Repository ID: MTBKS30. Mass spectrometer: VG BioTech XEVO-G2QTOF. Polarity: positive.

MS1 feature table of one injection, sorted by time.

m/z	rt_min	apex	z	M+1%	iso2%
605.257	4.64	1.0e3	-	-	-
1032.359	4.64	5.2e2	1	74	55
1016.351	4.65	6.8e2	1	40	-
510.185	4.65	1.0e3	1	39	-
510.176	4.65	1.1e3	-	-	-
636.231	4.65	5.2e2	-	-	-
491.172	4.66	1.2e3	-	-	-
1279.420	4.66	9.6e2	-	-	-
511.194	4.66	4.4e2	-	-	-
1279.465	4.66	5.9e2	-	-	-
1295.457	4.66	5.0e2	-	-	-
1280.414	4.66	4.9e2	1	79	-
665.223	4.67	5.4e2	-	-	-
510.190	4.67	1.1e3	-	-	-
606.267	4.68	8.8e2	-	-	-
1128.472	4.68	5.1e2	-	-	-
191.145	4.68	6.4e2	-	-	-
209.151	4.71	6.0e2	-	-	-
788.309	4.71	5.4e2	-	-	-
616.165	4.71	1.2e3	1	28	-
528.189	4.71	7.1e2	-	-	-
692.230	4.71	5.3e2	-	-	-
546.209	4.71	7.4e2	1	38	-
663.250	4.71	7.0e2	-	-	-
1205.392	4.71	6.1e2	1	52	-
648.294	4.71	9.1e2	-	-	-
630.269	4.71	7.9e2	-	-	-
1205.367	4.71	4.7e2	-	-	-
645.188	4.72	7.2e2	-	-	-
674.235	4.72	4.8e2	-	-	-
528.200	4.72	6.6e2	-	-	-
665.214	4.72	4.6e2	-	-	-
688.209	4.72	4.6e2	-	-	-
625.158	4.72	1.2e3	-	-	-
163.040	4.72	4.7e2	-	-	-
207.064	4.72	4.7e2	-	-	-
457.194	4.73	1.2e3	-	-	-
662.234	4.73	1.0e3	-	-	-
625.171	4.73	8.6e2	-	-	-
219.173	4.73	6.2e2	-	-	-
662.259	4.73	1.0e3	-	-	-
648.279	4.73	8.5e2	-	-	-
201.164	4.73	4.7e2	-	-	-
690.226	4.73	7.6e2	-	-	-
649.288	4.73	5.7e2	1	40	-
692.219	4.73	4.3e2	-	-	-
565.202	4.74	7.4e2	-	-	-
509.165	4.74	1.3e3	-	-	-
644.184	4.74	1.2e3	-	-	-
510.197	4.74	6.9e2	1	47	-
787.293	4.75	1.0e3	-	-	-
621.273	4.75	5.6e2	-	-	-
625.156	4.75	6.0e2	1	37	-
449.104	4.75	5.7e2	-	-	-
645.154	4.75	5.3e2	-	-	-
510.185	4.75	9.9e2	-	-	-
219.174	4.75	7.7e2	-	-	-
788.324	4.75	6.3e2	-	-	-
628.263	4.75	5.9e2	-	-	-
805.319	4.75	7.8e2	-	-	-
706.242	4.75	6.6e2	1	63	-
133.101	4.75	6.5e2	-	-	-
510.172	4.75	5.3e2	-	-	-
664.211	4.76	8.7e2	-	-	-
690.215	4.76	5.4e2	-	-	-
1290.389	4.76	4.6e2	-	-	-
651.232	4.76	6.8e2	-	-	-
788.312	4.76	6.4e2	1	31	-
439.199	4.76	5.5e2	-	-	-
663.256	4.76	6.3e2	-	-	-
602.256	4.76	5.5e2	-	-	-
818.272	4.77	6.6e2	-	-	-
805.313	4.77	5.3e2	1	60	-
818.298	4.78	6.9e2	-	-	-
777.252	4.78	6.9e2	-	-	-
1104.383	4.78	4.3e2	-	-	-
633.203	4.78	8.4e2	-	-	-
652.239	4.78	5.6e2	-	-	-
565.230	4.78	4.7e2	-	-	-
818.281	4.78	7.6e2	-	-	-
787.319	4.78	6.0e2	1	65	-
761.256	4.78	4.3e2	-	-	-
664.234	4.78	7.3e2	-	-	-
1295.446	4.78	1.2e3	-	-	-
661.261	4.78	1.0e3	-	-	-
664.196	4.78	6.7e2	-	-	-
779.274	4.79	5.7e2	-	-	-
1162.494	4.79	4.8e2	-	-	-
111.020	4.79	9.2e2	-	-	-
1104.411	4.79	7.0e2	1	48	-
1298.440	4.79	4.4e2	-	-	-
649.151	4.79	1.1e3	-	-	-
706.221	4.79	5.5e2	1	50	-
1297.393	4.79	4.4e2	-	-	-
664.227	4.80	1.3e3	-	-	-
1297.429	4.80	9.6e2	1	41	-
778.259	4.80	4.5e2	-	-	-
527.188	4.80	7.6e2	-	-	-
777.240	4.80	6.5e2	-	-	-
779.255	4.80	5.2e2	-	-	-
763.259	4.80	4.5e2	-	-	-
664.205	4.81	1.1e3	-	-	-
664.256	4.81	1.1e3	1	21	-
1338.427	4.81	7.9e2	-	-	-
835.276	4.81	6.6e2	-	-	-
836.292	4.81	4.8e2	-	-	-
633.215	4.81	8.1e2	-	-	-
527.197	4.81	7.7e2	-	-	-
1162.480	4.81	4.9e2	-	-	-
805.314	4.81	5.3e2	1	65	-
777.248	4.81	1.1e3	-	-	-
209.153	4.81	4.4e2	-	-	-
1338.404	4.81	9.4e2	1	94	47
247.166	4.81	5.2e2	-	-	-
673.227	4.81	4.3e2	-	-	-
620.263	4.82	5.1e2	-	-	-
651.237	4.82	8.2e2	1	40	-
762.271	4.82	8.3e2	-	-	-
634.239	4.82	7.3e2	-	-	-
207.157	4.83	4.3e2	-	-	-
467.248	4.83	4.3e2	-	-	-
762.260	4.83	5.9e2	1	72	-
664.232	4.83	5.8e2	-	-	-
810.332	4.83	5.3e2	-	-	-
835.263	4.83	4.5e2	-	-	-
810.342	4.83	7.0e2	-	-	-
209.154	4.84	7.0e2	-	-	-
527.203	4.84	4.3e2	-	-	-
562.410	4.84	9.8e2	-	-	-
664.242	4.84	6.8e2	-	-	-
632.231	4.84	6.2e2	-	-	-
467.242	4.84	5.8e2	-	-	-
805.309	4.84	4.6e2	-	-	-
566.206	4.85	6.0e2	-	-	-
788.313	4.85	5.0e2	-	-	-
207.070	4.85	4.6e2	-	-	-
663.237	4.85	8.6e2	-	-	-
708.294	4.85	6.3e2	-	-	-
693.221	4.85	6.1e2	-	-	-
562.411	4.85	9.2e2	-	-	-
818.287	4.85	5.7e2	-	-	-
678.231	4.85	5.4e2	1	46	-
510.185	4.85	5.6e2	-	-	-
678.244	4.85	4.7e2	1	54	-
761.283	4.86	4.9e2	-	-	-
663.247	4.86	6.5e2	-	-	-
457.208	4.86	6.4e2	-	-	-
661.241	4.86	5.3e2	-	-	-
787.310	4.87	1.1e3	-	-	-
678.252	4.87	5.0e2	-	-	-
251.147	4.87	4.6e2	-	-	-
1208.344	4.87	4.4e2	-	-	-
527.192	4.87	1.0e3	1	35	-
1106.419	4.87	5.6e2	-	-	-
808.316	4.87	5.5e2	-	-	-
1297.405	4.87	5.4e2	-	-	-
1209.366	4.87	9.2e2	-	-	-
1295.451	4.87	6.3e2	1	125	-
834.265	4.87	4.9e2	-	-	-
609.171	4.88	5.6e2	-	-	-
1295.400	4.88	1.4e3	-	-	-
1274.385	4.88	1.1e3	-	-	-
1285.396	4.88	4.4e2	-	-	-
1297.429	4.88	7.2e2	-	-	-
1274.413	4.88	6.6e2	-	-	-
1286.418	4.88	4.7e2	-	-	-
1187.556	4.88	4.9e2	-	-	-
662.261	4.89	7.8e2	-	-	-
1337.444	4.89	8.0e2	-	-	-
609.182	4.89	5.5e2	-	-	-
1114.455	4.89	6.1e2	-	-	-
1295.431	4.89	9.8e2	-	-	-
110.020	4.89	4.4e2	-	-	-
1274.375	4.89	1.1e3	1	66	-
1106.440	4.89	7.4e2	-	-	-
1186.555	4.89	7.3e2	-	-	-
561.162	4.89	7.1e2	-	-	-
632.214	4.89	6.0e2	-	-	-
652.214	4.89	5.8e2	-	-	-
1209.384	4.90	7.4e2	-	-	-
501.213	4.90	7.1e2	-	-	-
323.260	4.90	6.3e2	-	-	-
543.147	4.90	5.1e2	-	-	-
1275.411	4.90	4.9e2	-	-	-
691.218	4.90	6.4e2	-	-	-
359.281	4.90	1.2e3	-	-	-
779.247	4.90	6.1e2	1	29	-
609.168	4.91	1.2e3	-	-	-
305.248	4.91	5.4e2	-	-	-
511.188	4.91	4.3e2	-	-	-
1106.422	4.91	1.1e3	-	-	-
618.249	4.91	8.8e2	-	-	-
1128.452	4.91	8.9e2	-	-	-
403.168	4.92	5.2e2	-	-	-
163.040	4.92	5.1e2	-	-	-
1130.431	4.92	4.3e2	-	-	-
501.216	4.92	7.0e2	-	-	-
691.229	4.92	4.6e2	-	-	-
549.125	4.92	8.7e2	1	29	-
1129.441	4.92	8.3e2	-	-	-
